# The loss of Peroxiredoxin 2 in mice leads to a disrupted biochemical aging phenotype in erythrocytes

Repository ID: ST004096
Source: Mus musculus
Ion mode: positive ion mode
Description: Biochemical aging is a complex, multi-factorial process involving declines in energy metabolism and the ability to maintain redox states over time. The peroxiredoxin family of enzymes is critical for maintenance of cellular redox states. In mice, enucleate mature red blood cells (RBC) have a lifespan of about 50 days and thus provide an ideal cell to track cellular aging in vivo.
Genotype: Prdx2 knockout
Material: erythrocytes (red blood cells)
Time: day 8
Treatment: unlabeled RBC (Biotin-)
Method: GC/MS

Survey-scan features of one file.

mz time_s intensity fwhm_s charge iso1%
191.0 371 7.1e6 1 - -
296.8 371 6.7e6 1 - -
225.1 371 5.3e6 1 1 22
135.0 371 4.3e6 1 1 13
131.1 371 3.6e6 1 - -
192.1 371 2.8e6 1 - -
313.2 371 2.5e6 2 - -
295.7 371 2.4e6 1 - -
119.0 371 2.0e6 1 - -
189.1 371 1.9e6 1 - -
205.2 371 1.9e6 1 - -
312.5 371 1.6e6 1 - -
137.0 371 1.5e6 1 1 15
206.2 371 1.4e6 1 - -
121.0 371 1.4e6 1 1 16
221.1 371 1.3e6 1 - -
282.3 371 1.3e6 1 - -
269.1 371 1.2e6 1 1 26
103.0 371 1.2e6 1 - -
210.1 371 1.2e6 1 - -
71.1 371 1.2e6 1 - -
151.1 371 1.2e6 1 1 12
105.0 371 1.1e6 1 1 16
177.0 371 9.1e5 1 - -
294.1 371 9.0e5 1 - -
179.0 371 8.9e5 1 - -
190.0 371 8.6e5 1 - -
293.4 371 8.0e5 1 - -
281.6 371 7.8e5 1 - -
224.2 371 7.5e5 1 - -
57.1 371 7.2e5 1 - -
267.1 371 7.2e5 1 - -
204.5 371 7.2e5 2 - -
163.1 371 6.6e5 1 - -
183.0 371 6.5e5 1 1 15
116.1 371 6.2e5 1 - -
255.0 371 5.3e5 1 1 15
145.2 371 5.2e5 1 - -
223.2 371 5.2e5 1 - -
180.0 371 4.9e5 1 - -
292.6 371 4.8e5 1 - -
188.2 371 4.8e5 2 - -
222.2 371 4.6e5 1 - -
130.1 371 4.5e5 1 - -
122.9 371 4.3e5 1 1 16
197.1 371 4.2e5 1 1 20
120.0 371 4.0e5 1 - -
291.7 371 3.8e5 1 - -
268.1 371 3.8e5 1 - -
280.6 371 3.5e5 1 - -
87.0 371 3.4e5 1 - -
73.0 372 7.5e7 1 1 8
297.3 372 9.4e6 1 - -
71.9 372 3.5e6 1 - -
91.1 372 3.4e6 1 - -
92.1 372 2.9e6 1 1 9
59.1 372 2.7e6 1 1 10
77.0 372 2.5e6 1 - -
115.0 372 2.2e6 1 - -
181.0 372 2.0e6 1 1 16
132.0 372 1.8e6 1 - -
117.0 372 1.7e6 1 - -
188.7 372 1.0e6 1 - -
165.0 372 9.7e5 1 1 21
162.2 372 9.5e5 1 - -
146.1 372 8.1e5 1 - -
58.1 372 7.8e5 1 - -
167.0 372 6.6e5 1 1 14
89.1 372 6.3e5 1 - -
311.2 372 5.8e5 1 - -
253.1 372 5.1e5 1 - -
114.2 372 4.9e5 1 - -
311.9 372 4.9e5 2 - -
65.1 372 4.7e5 1 - -
78.1 372 4.4e5 1 - -
55.1 372 4.3e5 1 - -
120.2 372 4.0e5 2 - -
85.1 372 3.9e5 1 - -
118.0 372 3.8e5 1 - -
104.0 372 3.7e5 1 - -
90.0 372 4.6e5 1 - -
158.1 372 3.6e5 1 - -
160.1 373 3.5e5 2 - -
70.1 373 6.8e5 2 - -
142.1 386 4.7e6 1 1 13
141.0 386 3.3e5 1 - -
72.2 386 4.8e5 1 - -
73.0 387 2.8e6 1 - -
341.1 387 1.4e6 1 1 33
429.2 387 5.9e5 1 1 43
325.0 387 5.3e5 1 1 30
147.1 387 8.0e5 1 1 18
174.1 389 1.5e6 1 1 19
248.2 389 3.3e5 1 1 22
147.1 393 8.2e5 2 1 19
73.0 405 2.6e6 2 1 7
208.1 405 3.8e5 3 - -
72.4 406 5.0e5 3 - -
207.1 406 1.6e6 2 - -
186.2 407 3.3e5 1 1 11
203.6 414 8.8e5 2 - -
204.2 414 6.3e6 1 1 21
218.2 414 4.1e6 1 1 15
147.1 414 1.5e6 1 1 15
217.2 414 4.8e5 1 - -
278.3 414 4.3e5 1 1 26
216.3 414 3.7e5 2 - -
133.0 414 3.3e5 1 1 18
73.0 414 6.0e6 1 1 10
100.1 414 7.2e5 1 - -
188.2 414 6.1e5 1 - -
203.0 414 5.1e5 1 - -
113.0 415 3.7e5 1 - -
241.1 415 3.5e6 1 1 19
256.2 415 5.4e5 1 1 25
240.3 415 4.3e5 2 - -
255.2 415 3.7e5 1 - -
216.2 422 4.0e5 1 - -
72.0 422 3.5e5 1 - -
218.2 426 8.1e5 1 - -
219.2 426 6.3e5 1 - -
73.0 426 1.8e6 1 - -
117.0 426 5.7e5 1 1 12
291.2 426 3.5e5 1 - -
126.1 444 6.0e6 1 1 7
75.0 444 4.3e5 2 - -
124.9 444 4.3e5 1 - -
56.1 445 3.3e5 1 1 10
230.2 460 4.0e5 1 1 13
281.1 465 8.1e5 1 1 27
147.1 465 6.7e5 1 - -
327.0 465 3.5e5 1 1 31
73.0 465 1.5e6 1 1 10
72.4 468 4.4e5 2 - -
147.1 469 2.2e6 2 1 18
151.1 469 8.5e5 1 1 16
190.3 470 9.3e5 1 1 22
105.1 470 4.1e5 1 - -
77.0 470 3.3e5 2 - -
91.1 470 3.7e6 1 - -
92.1 470 3.5e6 1 1 9
73.1 470 2.0e6 2 1 11
281.1 470 6.7e5 1 - -
57.1 470 6.3e5 1 - -
65.1 470 3.3e5 1 - -
170.2 472 3.5e5 1 - -
72.2 473 3.4e5 2 - -
146.2 473 3.2e5 2 - -
73.0 473 4.8e6 1 1 9
147.1 473 1.9e6 1 1 16
233.1 473 7.6e5 1 1 14
189.2 473 3.7e5 1 - -
196.1 484 9.9e6 1 1 16
73.0 484 4.4e6 1 1 8
147.1 484 8.1e5 2 - -
77.0 484 5.4e5 1 - -
270.2 484 3.7e5 1 1 30
195.2 485 6.7e5 2 - -
232.1 487 6.3e6 1 1 23
73.0 487 5.8e6 1 1 12
218.2 487 1.5e6 1 1 17
147.1 487 1.4e6 1 - -
72.3 487 1.1e6 2 - -
100.1 487 9.7e5 1 1 15
202.1 487 4.9e5 1 - -
133.0 487 3.6e5 1 1 18
117.1 487 3.4e5 1 1 10
230.2 487 3.3e5 1 - -
188.2 487 3.4e5 1 - -
258.2 489 4.7e5 1 1 23
156.1 489 6.6e6 1 1 13
73.0 489 4.8e6 1 - -
147.1 489 1.6e6 2 - -
230.2 489 6.3e5 2 - -
73.1 503 7.1e5 2 - -
115.1 503 5.3e5 1 1 11
73.1 511 5.5e5 2 - -
142.2 528 2.0e6 1 1 12
70.1 528 7.5e5 1 - -
156.2 529 5.7e5 2 - -
246.2 529 5.2e6 1 1 19
73.0 529 4.6e6 1 1 12
128.1 529 1.7e6 1 1 18
147.1 529 1.7e6 1 1 19
245.4 529 7.0e5 2 - -
156.1 529 6.4e5 2 - -
230.2 529 5.0e5 1 - -
72.1 529 4.9e5 1 - -
84.1 529 4.3e5 1 1 11
133.1 529 3.7e5 1 1 15
451.1 545 9.2e5 1 1 35
73.0 545 8.7e5 1 1 12
91.1 558 2.6e6 1 - -
218.2 558 8.1e5 1 1 25
92.1 558 3.0e6 1 1 10
73.0 561 5.2e6 1 1 8
277.2 561 3.8e6 1 1 21
292.3 561 1.8e6 1 1 24
221.2 561 7.2e5 1 1 20
57.1 561 6.7e5 2 - -
276.2 561 3.4e5 2 - -
73.0 574 3.1e6 1 1 13
227.2 574 2.3e6 1 - -
147.1 574 1.4e6 1 - -
203.2 574 1.2e6 1 - -
228.2 574 6.4e5 1 - -
317.3 574 5.0e5 1 - -
156.1 574 4.9e5 1 1 15
128.1 574 4.4e5 1 1 16
126.1 574 3.8e5 1 - -
188.1 574 3.7e5 1 1 22
72.4 574 4.6e5 2 - -
271.2 583 1.3e7 1 1 21
201.2 583 6.6e5 1 1 17
227.2 583 6.0e5 1 1 22
270.0 583 5.9e5 1 - -
95.1 583 5.6e5 2 - -
71.1 583 5.2e5 1 - -
81.1 583 4.5e5 1 - -
128.0 583 4.2e5 1 - -
185.1 583 3.3e5 1 - -
73.0 583 1.7e7 1 - -
117.0 583 1.4e7 1 1 10
75.0 583 1.2e7 1 1 8
129.0 583 6.2e6 1 1 17
132.1 583 4.3e6 1 1 14
74.2 583 3.6e6 1 - -
55.1 583 3.5e6 1 - -
145.1 583 2.9e6 1 1 18
131.1 583 2.7e6 1 - -
72.2 583 1.9e6 1 - -
69.1 583 1.3e6 1 - -
57.1 583 8.4e5 1 - -
115.2 583 5.8e5 2 - -
269.3 583 5.2e5 2 - -
98.1 583 5.2e5 1 - -
67.1 583 5.1e5 1 - -
56.1 583 5.0e5 1 - -
61.1 583 5.0e5 1 1 10
143.1 583 4.9e5 1 - -
144.1 583 4.7e5 1 - -
97.1 583 4.4e5 2 - -
83.1 583 4.3e5 2 - -
70.2 583 3.8e5 1 - -
59.1 583 3.5e5 1 - -
116.2 583 1.3e6 2 - -
270.5 583 6.9e5 2 - -
357.2 584 6.6e5 1 1 31
299.2 584 1.0e6 2 1 20
253.1 590 4.8e5 2 - -
73.1 590 1.5e6 1 - -
156.1 590 8.1e5 1 1 17
155.2 590 6.7e5 1 - -
147.1 590 5.2e5 3 - -
75.0 591 3.8e5 1 - -
299.1 601 1.3e6 1 - -
357.1 601 7.1e5 1 1 24
315.1 601 3.2e5 1 1 17
217.0 602 1.7e6 1 - -
300.1 602 1.3e6 1 - -
59.1 602 5.7e5 1 - -
146.1 602 5.7e5 1 - -
211.1 602 5.7e5 1 - -
130.0 602 5.5e5 1 - -
132.0 602 4.9e5 1 - -
301.2 602 4.8e5 1 - -
101.1 602 4.8e5 1 - -
302.2 602 4.6e5 1 - -
131.1 602 4.4e5 1 - -
218.1 602 2.2e7 1 1 19
73.0 602 2.1e7 1 1 9
226.1 602 9.0e6 1 1 26
147.1 602 3.9e6 1 1 16
228.1 602 3.4e6 1 1 20
100.1 602 1.9e6 1 - -
225.2 602 1.4e6 1 - -
125.0 602 8.9e5 1 1 17
216.1 602 8.8e5 1 - -
71.9 602 7.3e5 1 - -
133.1 602 5.8e5 1 1 15
224.3 602 4.5e5 1 - -
103.1 602 4.5e5 1 1 12
215.2 602 3.7e5 2 - -
257.1 606 5.0e5 1 1 26
273.2 607 4.1e5 1 1 14
73.0 607 2.3e6 1 1 10
147.1 607 6.0e5 2 1 19
142.1 607 1.9e6 1 1 11
174.2 607 8.2e5 1 1 17
157.1 609 3.4e5 1 - -
256.3 609 3.4e5 1 1 16
73.1 610 6.3e5 1 - -
73.1 620 4.7e5 2 - -
73.0 631 1.9e6 1 - -
147.1 631 4.7e5 2 - -
92.1 636 3.4e6 1 1 9
91.1 636 2.7e6 1 - -
246.2 636 6.0e5 1 1 22
133.2 636 3.7e5 1 - -
57.2 636 3.6e5 1 1 6
317.3 644 5.2e6 1 1 27
230.2 644 1.5e6 1 1 23
175.2 644 1.5e6 1 - -
147.1 644 1.2e6 1 - -
72.3 644 8.7e5 1 - -
228.2 644 6.5e5 1 - -
155.3 644 5.8e5 1 - -
154.2 644 5.7e5 2 - -
315.9 644 5.2e5 1 - -
146.1 644 4.9e5 1 - -
218.2 644 4.5e5 1 - -
229.2 644 3.7e5 1 - -
202.2 644 3.3e5 1 - -
73.0 644 9.8e6 1 1 10
174.1 644 6.2e6 1 - -
156.2 644 2.8e6 1 1 18
128.1 644 2.7e6 1 1 16
200.2 644 7.9e5 1 - -
100.1 644 7.7e5 1 1 13
59.1 644 7.1e5 1 - -
176.2 644 6.6e5 1 1 8
86.1 644 5.9e5 1 - -
316.2 644 5.6e5 2 - -
173.1 644 4.9e5 1 - -
172.2 644 4.3e5 1 - -
115.1 644 3.9e5 1 - -
88.1 644 3.9e5 1 - -
133.1 644 3.7e5 1 - -
214.2 644 3.4e5 1 - -
114.1 644 3.4e5 1 - -
73.1 681 2.5e6 1 - -
313.3 681 2.2e6 1 1 21
75.0 681 1.8e6 1 1 9
117.1 681 1.7e6 1 1 13
129.0 681 9.9e5 2 1 18
132.1 681 8.1e5 1 - -
116.5 681 8.1e5 1 - -
145.1 681 6.6e5 1 - -
55.1 681 5.4e5 1 - -
74.2 681 5.3e5 1 - -
131.0 681 3.8e5 1 - -
129.2 682 5.0e5 2 - -
305.2 692 1.1e6 1 1 30
217.2 692 8.9e5 1 1 26
318.2 692 4.4e5 1 - -
73.0 692 1.7e6 1 1 8
147.1 692 7.6e5 1 1 19
191.1 692 5.0e5 1 1 21
274.0 697 3.3e5 2 - -
92.1 697 4.9e6 1 1 7
91.1 697 3.4e6 1 - -
274.4 697 9.9e5 1 1 26
132.9 697 6.0e5 2 1 18
57.1 697 5.3e5 1 1 5
90.4 697 4.8e5 2 - -
299.1 715 1.4e6 1 1 21
73.0 715 1.1e6 1 1 9
211.1 715 6.4e5 1 1 14
297.1 715 4.6e5 1 1 33
73.1 721 1.2e6 2 - -
147.1 721 5.2e5 2 - -
73.0 724 1.2e6 1 1 11
75.0 724 8.4e5 1 1 11
117.1 724 5.7e5 1 1 14
129.1 724 4.1e5 1 - -
55.1 724 3.6e5 1 - -
339.3 724 3.3e5 1 1 24
341.3 729 1.1e6 1 1 27
132.1 729 6.2e5 1 - -
72.4 729 5.1e5 2 - -
73.1 729 1.8e6 1 - -
117.0 729 1.8e6 1 1 10
75.0 729 1.0e6 1 1 12
129.0 729 6.6e5 1 - -
145.1 729 4.9e5 1 - -
55.1 729 4.0e5 1 - -
74.1 729 3.3e5 1 - -
144.2 731 1.1e6 1 1 19
174.1 731 7.4e5 1 - -
156.1 731 6.0e5 1 - -
73.0 732 1.5e6 1 1 11
116.1 732 9.1e5 1 - -
160.2 732 4.3e5 1 1 21
172.2 732 3.6e5 1 - -
92.1 745 3.6e6 1 1 9
91.1 745 2.8e6 1 - -
302.3 745 8.1e5 1 1 22
57.1 745 5.6e5 1 1 8
133.2 745 3.7e5 1 - -
55.1 745 3.5e5 1 - -
75.0 755 5.8e5 3 1 13
258.3 757 4.6e5 2 1 22
92.1 784 4.5e6 1 1 8
91.1 784 2.9e6 1 - -
330.3 784 7.4e5 1 1 28
57.1 784 6.2e5 1 1 6
133.1 784 4.1e5 1 - -
55.1 784 3.8e5 1 - -
71.1 784 3.8e5 1 - -
73.0 802 1.5e6 2 - -
